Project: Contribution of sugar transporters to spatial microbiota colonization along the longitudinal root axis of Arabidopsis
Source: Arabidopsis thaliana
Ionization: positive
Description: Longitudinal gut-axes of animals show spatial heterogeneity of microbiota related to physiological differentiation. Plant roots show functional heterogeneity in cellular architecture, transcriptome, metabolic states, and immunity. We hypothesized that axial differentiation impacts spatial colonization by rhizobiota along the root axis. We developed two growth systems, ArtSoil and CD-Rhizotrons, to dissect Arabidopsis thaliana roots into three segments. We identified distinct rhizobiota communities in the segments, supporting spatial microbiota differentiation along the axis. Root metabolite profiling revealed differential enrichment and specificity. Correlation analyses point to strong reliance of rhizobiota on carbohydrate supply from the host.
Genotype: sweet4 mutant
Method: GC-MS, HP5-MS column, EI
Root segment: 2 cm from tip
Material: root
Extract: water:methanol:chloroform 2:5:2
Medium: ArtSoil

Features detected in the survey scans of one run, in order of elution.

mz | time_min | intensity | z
117.0 | 6.29 | 1.0e4 | -
129.0 | 6.29 | 3.6e3 | -
120.0 | 6.33 | 1.7e3 | -
192.0 | 6.35 | 1.4e3 | -
177.0 | 6.35 | 1.1e4 | 1
205.0 | 6.35 | 8.7e3 | 1
161.0 | 6.35 | 4.6e3 | 1
146.1 | 6.36 | 3.9e3 | -
209.0 | 6.36 | 2.7e3 | 1
237.0 | 6.36 | 2.5e3 | -
207.0 | 6.37 | 1.0e4 | -
281.1 | 6.37 | 3.5e3 | 1
193.0 | 6.37 | 3.1e3 | 1
208.0 | 6.37 | 2.8e3 | -
123.9 | 6.39 | 2.0e3 | -
173.1 | 6.42 | 3.0e3 | -
83.1 | 6.44 | 3.7e3 | -
129.1 | 6.44 | 3.1e3 | -
99.0 | 6.44 | 1.5e3 | -
201.1 | 6.44 | 1.0e4 | 1
160.1 | 6.44 | 6.6e3 | 1
117.0 | 6.44 | 6.1e3 | -
145.0 | 6.44 | 6.1e3 | -
98.1 | 6.44 | 4.2e3 | -
144.0 | 6.44 | 3.3e3 | -
146.1 | 6.44 | 4.1e3 | -
159.0 | 6.44 | 1.4e3 | -
154.0 | 6.48 | 6.2e3 | 1
146.1 | 6.49 | 4.1e3 | -
119.9 | 6.50 | 2.3e3 | -
170.0 | 6.51 | 4.5e3 | 1
217.0 | 6.51 | 4.5e3 | 1
102.0 | 6.51 | 3.2e3 | -
144.0 | 6.55 | 1.3e3 | -
155.0 | 6.55 | 3.0e3 | -
173.0 | 6.55 | 2.9e3 | 1
198.0 | 6.60 | 1.6e3 | -
145.0 | 6.60 | 1.1e4 | -
117.0 | 6.60 | 1.1e4 | -
159.1 | 6.60 | 1.0e4 | -
